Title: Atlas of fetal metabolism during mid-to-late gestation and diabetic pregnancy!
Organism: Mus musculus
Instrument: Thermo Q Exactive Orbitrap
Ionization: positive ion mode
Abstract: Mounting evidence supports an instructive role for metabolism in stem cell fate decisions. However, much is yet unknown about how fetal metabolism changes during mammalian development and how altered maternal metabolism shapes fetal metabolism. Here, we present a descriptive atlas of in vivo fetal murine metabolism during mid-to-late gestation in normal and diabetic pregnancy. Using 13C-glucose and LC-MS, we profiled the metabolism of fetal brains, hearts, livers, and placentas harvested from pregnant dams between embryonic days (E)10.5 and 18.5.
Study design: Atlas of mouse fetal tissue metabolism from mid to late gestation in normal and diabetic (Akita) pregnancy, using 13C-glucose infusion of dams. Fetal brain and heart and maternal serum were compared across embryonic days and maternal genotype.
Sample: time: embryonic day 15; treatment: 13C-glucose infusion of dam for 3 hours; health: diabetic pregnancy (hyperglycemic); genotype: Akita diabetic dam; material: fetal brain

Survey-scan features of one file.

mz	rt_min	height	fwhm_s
164.0078	13.06	9.8e3	135
118.0723	13.06	9.5e3	115
180.9034	13.06	8.7e3	87
157.1078	13.06	8.5e3	24
391.0506	13.06	8.2e3	27
235.0969	13.06	6.6e3	14
87.0786	13.06	5.6e3	17
175.0580	13.11	1.3e5	27
175.0963	13.11	5.9e4	24
243.0732	13.11	1.2e4	93
217.1786	13.11	8.8e3	363
216.1587	13.11	7.5e3	51
199.0140	13.11	6.4e3	69
164.0662	13.17	1.8e5	439
123.0400	13.17	1.0e5	510
175.1806	13.17	8.0e4	24
255.0963	13.17	7.9e4	34
166.0638	13.17	2.7e4	329
202.1064	13.17	1.2e4	171
201.9721	13.17	1.2e4	188
313.9818	13.17	9.4e3	178
160.1074	13.17	9.0e3	305
122.0598	13.17	7.5e3	357
225.1220	13.17	6.8e3	292
447.3445	13.17	6.5e3	58
205.1175	13.17	6.3e3	27
216.1223	13.17	5.9e3	298
128.0815	13.17	5.3e3	48
142.9476	13.23	5.8e4	209
354.0339	13.23	9.8e3	79
178.9855	13.23	8.7e3	271
336.9133	13.23	8.2e3	17
113.0708	13.23	6.3e3	312
206.1384	13.23	6.1e3	62
396.9118	13.28	8.5e3	271
186.9111	13.28	6.4e3	34
92.0708	13.28	6.1e3	278
173.1359	13.28	5.6e3	305
198.0964	13.28	5.5e3	34
320.2164	13.34	2.2e4	47
291.0672	13.34	1.8e4	274
218.9833	13.34	1.3e4	236
318.9370	13.34	6.3e3	41
322.9086	13.40	9.8e3	100
193.0009	13.40	8.7e3	153
710.0751	13.40	8.2e3	73
391.9584	13.40	6.7e3	171
326.2365	13.40	6.5e3	27
226.1066	13.40	6.4e3	288
451.1173	13.45	1.2e5	20
473.0995	13.45	5.1e4	20
189.1235	13.45	2.3e4	24
189.1587	13.45	1.4e4	20
495.0820	13.45	1.2e4	13
189.1219	13.45	1.0e4	65
212.0681	13.45	8.9e3	87
215.0755	13.45	7.0e3	298
244.9320	13.45	6.4e3	105
189.1638	13.51	3.8e4	31
212.0503	13.51	2.2e4	17
220.9243	13.51	1.9e4	174
242.9983	13.51	1.2e4	171
239.9313	13.51	9.0e3	223
399.1423	13.51	7.9e3	69
240.1697	13.51	6.9e3	315
234.9169	13.51	6.5e3	41
261.9450	13.51	5.9e3	14
392.2854	13.51	5.7e3	302
279.0919	13.51	5.7e3	52
299.3041	13.51	5.4e3	52
220.1767	13.51	5.3e3	323
306.1796	13.51	5.1e3	24
212.1771	13.57	6.3e4	34
144.1126	13.57	4.0e4	24
211.1159	13.57	4.0e4	24
212.1171	13.57	2.4e4	38
400.2214	13.57	2.2e4	24
217.9491	13.57	1.5e4	236
197.0081	13.57	1.2e4	267
233.0977	13.57	1.1e4	24
222.9200	13.57	8.3e3	178
158.9213	13.57	7.2e3	160
233.1233	13.57	7.0e3	17
312.9986	13.57	5.9e3	112
198.0065	13.57	5.8e3	181
153.0501	13.57	5.5e3	126
123.0069	13.57	5.1e3	20
403.9358	13.57	5.0e3	20
190.1310	13.62	7.1e4	24
212.0138	13.62	4.4e4	24
189.1059	13.62	4.1e4	24
137.9833	13.62	4.0e4	315
189.0659	13.62	3.0e4	24
212.0740	13.62	2.2e4	55
189.1604	13.62	2.2e4	24
274.0556	13.62	2.1e4	281
163.0322	13.62	2.0e4	312
223.9533	13.62	1.5e4	230
290.0332	13.62	1.3e4	292
189.1170	13.62	1.2e4	14
172.1072	13.62	1.1e4	20
215.0153	13.62	1.0e4	142
400.8850	13.62	9.8e3	65
252.1291	13.62	9.7e3	20
189.1478	13.62	9.4e3	45
162.1118	13.62	7.3e3	332
332.0521	13.62	7.1e3	61
177.0540	13.62	6.6e3	316
136.0753	13.62	6.3e3	21
260.0094	13.62	6.1e3	62
251.0954	13.62	5.9e3	17
179.0098	13.62	5.9e3	264
342.2004	13.62	5.6e3	112
218.1014	13.62	5.2e3	34
284.2933	13.62	4.7e3	56
288.2519	13.62	4.5e3	31
200.1274	13.68	6.8e3	350
340.0271	13.68	6.5e3	268
128.1066	13.68	6.5e3	357
195.9734	13.74	5.8e3	233
141.1017	13.74	4.7e3	120
212.1256	13.79	5.6e4	14
212.1741	13.79	4.0e4	17
212.0105	13.79	3.6e4	21
134.0443	13.79	5.2e3	92
104.0742	13.79	4.9e3	28
406.2204	13.79	4.8e3	25
262.8869	13.86	7.6e4	28
284.8687	13.86	4.1e4	28
300.8425	13.86	7.4e3	25
366.9088	13.86	7.4e3	21
278.8607	13.86	7.2e3	18
344.9271	13.86	7.1e3	21
360.9044	13.86	7.0e3	21
320.9269	13.86	6.4e3	21
171.1199	13.86	5.1e3	203
274.2726	13.86	4.1e3	42
274.9580	13.91	7.9e4	28
279.9134	13.91	4.4e4	28
306.8506	13.91	1.4e4	24
325.8949	13.91	1.1e4	25
469.0184	13.91	8.0e3	25
710.2176	13.91	5.2e3	14
103.0866	13.91	5.1e3	102
354.2830	13.91	5.0e3	116
183.0972	13.91	5.0e3	144
205.1175	13.91	4.9e3	42
144.1378	13.91	4.8e3	113
331.0004	13.91	4.3e3	56
212.1285	13.97	6.2e4	130
143.0479	13.97	7.4e3	302
270.1798	13.97	6.8e3	257
104.0822	13.97	6.7e3	240
121.9728	14.03	5.1e3	67
212.1384	14.09	1.2e4	56
277.0936	14.09	7.0e3	233
382.1982	14.09	4.3e3	14
400.8941	14.20	1.4e4	25
416.8705	14.20	5.6e3	21
468.8563	14.20	5.2e3	18
337.8973	14.27	1.4e5	25
354.9238	14.27	9.7e4	25
359.8792	14.27	3.7e4	25
342.8527	14.27	3.7e4	25
364.8345	14.27	3.2e4	25
386.8160	14.27	9.8e3	28
405.8485	14.27	8.6e3	21
136.0752	14.27	6.1e3	271
112.0505	14.33	5.5e3	257
140.9585	14.33	4.6e3	28
318.9372	14.33	4.6e3	92
212.0137	14.38	4.8e4	46
204.1589	14.38	5.0e3	46
187.1321	14.38	4.7e3	25
141.0653	14.38	4.7e3	25
218.1012	14.38	3.8e3	39
261.1197	14.44	3.1e4	326
161.0915	14.44	4.8e3	43
150.0261	14.50	4.3e3	28
122.0060	14.56	4.0e4	315
202.0678	14.56	1.1e4	288
203.0519	14.56	6.9e3	237
188.9570	14.56	5.2e3	109
186.9112	14.56	4.0e3	39
193.0941	14.62	4.8e4	281
209.0682	14.62	2.7e4	226
167.0463	14.62	4.7e3	74
260.9963	14.62	4.2e3	18
104.0670	14.62	3.8e3	82
182.1169	14.68	4.6e3	35
286.1998	14.68	4.4e3	22
210.1847	14.68	3.9e3	21
212.0580	14.74	5.0e4	35
497.8852	14.74	9.4e3	25
103.1230	14.74	5.4e3	175
434.8900	14.80	2.3e4	25
417.8635	14.80	9.5e3	28
118.0721	14.80	7.7e3	267
200.2004	14.80	5.0e3	99
214.1793	14.80	4.3e3	42
